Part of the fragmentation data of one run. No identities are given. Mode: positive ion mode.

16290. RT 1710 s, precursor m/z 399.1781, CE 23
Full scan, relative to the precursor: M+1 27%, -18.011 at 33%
174.222;2 | 202.066;3 | 261.888;2 | 399.178;100

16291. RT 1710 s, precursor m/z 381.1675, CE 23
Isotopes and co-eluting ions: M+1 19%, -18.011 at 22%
61.025;6 | 107.967;6 | 127.992;5 | 241.096;6 | 369.143;5 | 381.167;100

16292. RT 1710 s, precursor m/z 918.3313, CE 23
155.137;75 | 353.060;85 | 378.206;74 | 396.872;80 | 556.395;78 | 613.714;76 | 617.846;100 | 690.398;83 |
706.039;98 | 711.018;90

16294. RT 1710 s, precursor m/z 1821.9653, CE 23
168.004;95 | 211.282;94 | 292.813;84 | 360.516;96 | 391.064;89 | 497.098;85 | 678.212;99 | 925.579;94 |
1327.391;100 | 1438.358;97

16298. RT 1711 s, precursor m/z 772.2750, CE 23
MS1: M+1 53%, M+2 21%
84.008;64 | 126.108;58 | 232.769;55 | 295.103;73 | 341.667;51 | 369.123;100 | 415.435;62 | 421.376;59

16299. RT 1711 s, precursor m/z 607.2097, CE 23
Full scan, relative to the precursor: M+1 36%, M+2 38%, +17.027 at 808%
78.902;100 | 97.009;97 | 129.016;97 | 150.130;91

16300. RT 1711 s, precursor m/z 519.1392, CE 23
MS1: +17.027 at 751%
58.982;46 | 62.942;47 | 103.874;52 | 119.958;55 | 128.142;51 | 149.045;50 | 180.048;44 | 189.033;55 |
202.065;80 | 299.061;100 | 415.038;58

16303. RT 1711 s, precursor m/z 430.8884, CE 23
101.047;30 | 157.883;29 | 209.183;31 | 360.030;34 | 361.027;100

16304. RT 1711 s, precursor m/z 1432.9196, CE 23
152.543;92 | 223.694;100 | 248.734;88 | 300.197;87 | 414.184;86

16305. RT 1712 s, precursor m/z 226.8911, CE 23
90.977;100 | 148.195;56 | 160.099;51

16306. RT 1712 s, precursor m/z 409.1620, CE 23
63.050;30 | 102.141;25 | 224.898;28 | 409.162;100

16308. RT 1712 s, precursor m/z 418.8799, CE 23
67.057;18 | 84.061;18 | 86.055;23 | 102.905;17 | 190.239;20 | 203.086;100 | 415.793;20

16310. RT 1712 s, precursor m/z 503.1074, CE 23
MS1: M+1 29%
103.961;26 | 281.050;27 | 298.081;22 | 299.062;100 | 359.031;29 | 415.037;86

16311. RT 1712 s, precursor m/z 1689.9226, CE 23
151.869;82 | 161.843;82 | 218.589;83 | 223.870;92 | 228.839;81 | 242.041;90 | 585.311;93 | 692.406;83 |
1543.822;100

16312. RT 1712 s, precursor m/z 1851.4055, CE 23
167.608;93 | 352.385;80 | 589.562;87 | 621.121;94 | 997.706;96 | 1481.654;95 | 1564.653;100 | 1676.142;100

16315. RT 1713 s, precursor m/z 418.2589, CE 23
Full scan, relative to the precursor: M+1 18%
88.978;100 | 134.089;72 | 183.864;73 | 234.046;72 | 331.900;84 | 390.976;71 | 400.403;80

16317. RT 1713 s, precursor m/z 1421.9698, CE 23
191.170;31 | 289.148;32 | 302.832;34 | 407.203;36 | 502.802;35 | 557.897;38 | 764.319;34 | 916.310;38 |
1100.049;37 | 1244.206;36 | 1421.974;100

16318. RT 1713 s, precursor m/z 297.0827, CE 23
88.105;96 | 125.866;100 | 216.084;85 | 266.297;86

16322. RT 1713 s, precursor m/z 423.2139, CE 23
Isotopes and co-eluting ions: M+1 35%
52.964;10 | 57.939;12 | 59.021;11 | 117.139;10 | 142.827;13 | 159.103;12 | 423.215;100

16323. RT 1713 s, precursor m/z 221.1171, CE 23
53.008;9 | 90.977;43 | 93.014;10 | 94.855;9 | 112.974;11 | 153.183;10 | 180.958;10 | 213.028;10 |
221.117;100

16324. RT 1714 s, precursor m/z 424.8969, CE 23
213.000;100 | 215.271;91 | 240.224;95

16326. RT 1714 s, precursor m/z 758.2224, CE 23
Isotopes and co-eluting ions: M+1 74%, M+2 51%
80.948;6 | 88.978;5 | 103.938;5 | 126.027;4 | 149.045;8 | 167.056;14 | 221.085;12 | 225.043;6 |
239.095;20 | 277.214;4 | 281.051;28 | 295.104;9 | 299.062;100 | 313.331;4 | 341.018;7 | 355.070;43 |
359.028;37 | 415.037;40 | 429.089;64 | 430.380;5 | 446.184;4 | 503.107;64 | 758.225;6

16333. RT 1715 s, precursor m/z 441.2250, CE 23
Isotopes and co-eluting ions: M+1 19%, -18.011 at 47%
55.057;5 | 246.901;4 | 345.113;5 | 396.905;5 | 441.224;100

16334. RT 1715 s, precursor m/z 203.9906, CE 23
76.036;10 | 76.089;10 | 87.981;11 | 88.978;11 | 203.990;100

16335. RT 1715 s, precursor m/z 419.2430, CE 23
50.020;78 | 56.018;85 | 116.119;70 | 151.062;82 | 256.282;100 | 370.397;90

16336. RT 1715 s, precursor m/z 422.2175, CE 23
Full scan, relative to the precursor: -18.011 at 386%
66.993;93 | 68.980;83 | 273.964;91 | 360.069;100 | 418.709;87

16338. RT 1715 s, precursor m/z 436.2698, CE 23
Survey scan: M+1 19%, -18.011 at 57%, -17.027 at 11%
88.898;89 | 116.059;77 | 126.125;81 | 360.243;100 | 404.914;79

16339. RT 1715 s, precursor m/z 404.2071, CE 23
84.047;18 | 159.170;17 | 203.086;100 | 276.300;19

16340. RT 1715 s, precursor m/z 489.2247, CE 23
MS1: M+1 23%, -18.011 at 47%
127.907;7 | 181.809;8 | 311.362;8 | 334.190;7 | 489.225;100

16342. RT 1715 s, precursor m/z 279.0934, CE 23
51.791;17 | 58.156;18 | 64.776;20 | 69.164;17 | 78.879;18 | 92.631;19 | 105.434;18 | 129.760;18 |
191.817;20 | 279.094;100

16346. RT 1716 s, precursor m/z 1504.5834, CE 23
179.817;100 | 382.818;77 | 449.822;77 | 456.077;83 | 464.362;78 | 705.629;86 | 1029.410;82

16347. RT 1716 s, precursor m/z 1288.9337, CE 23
218.428;74 | 257.693;73 | 374.835;100 | 581.521;89 | 688.614;79

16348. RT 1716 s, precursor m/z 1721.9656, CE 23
159.930;34 | 202.089;57 | 223.411;31 | 292.080;36 | 482.585;40 | 695.344;34 | 898.290;33 | 1045.091;37 |
1668.274;38 | 1721.979;100

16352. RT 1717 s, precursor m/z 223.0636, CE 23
69.040;13 | 95.044;13 | 100.099;13 | 129.950;15 | 223.064;100

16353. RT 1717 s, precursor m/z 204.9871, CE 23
86.014;8 | 88.978;24 | 119.873;7 | 204.987;100

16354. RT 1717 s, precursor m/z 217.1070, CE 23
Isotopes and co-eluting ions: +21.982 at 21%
113.096;18 | 114.128;19 | 149.154;20 | 155.071;44 | 217.106;100

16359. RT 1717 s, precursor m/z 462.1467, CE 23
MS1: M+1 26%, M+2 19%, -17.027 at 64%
58.000;100 | 64.042;92 | 83.108;87 | 451.326;92

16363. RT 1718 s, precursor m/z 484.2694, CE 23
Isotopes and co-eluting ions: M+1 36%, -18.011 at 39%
165.038;72 | 350.155;62 | 379.697;61 | 484.275;100

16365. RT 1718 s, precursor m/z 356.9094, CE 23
287.009;100 | 288.271;62 | 309.259;59

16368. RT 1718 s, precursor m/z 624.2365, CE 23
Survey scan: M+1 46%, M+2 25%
162.055;61 | 206.030;70 | 284.014;66 | 295.103;100 | 347.371;61 | 369.123;68 | 394.937;69 | 398.953;65 |
473.574;59 | 533.141;61 | 535.895;72

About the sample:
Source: Homo sapiens
MS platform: Thermo Orbitrap Exploris 240
Treatment: mock infection
Strain: HFF-hTERT fibroblasts
Time: 72 hours post infection
Material: cultured fibroblast cells
Run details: chromatography: Reversed phase; Phenomenex Kinetex C18 (100 x 2.1mm,2.6um); infection status: Uninfected
Title: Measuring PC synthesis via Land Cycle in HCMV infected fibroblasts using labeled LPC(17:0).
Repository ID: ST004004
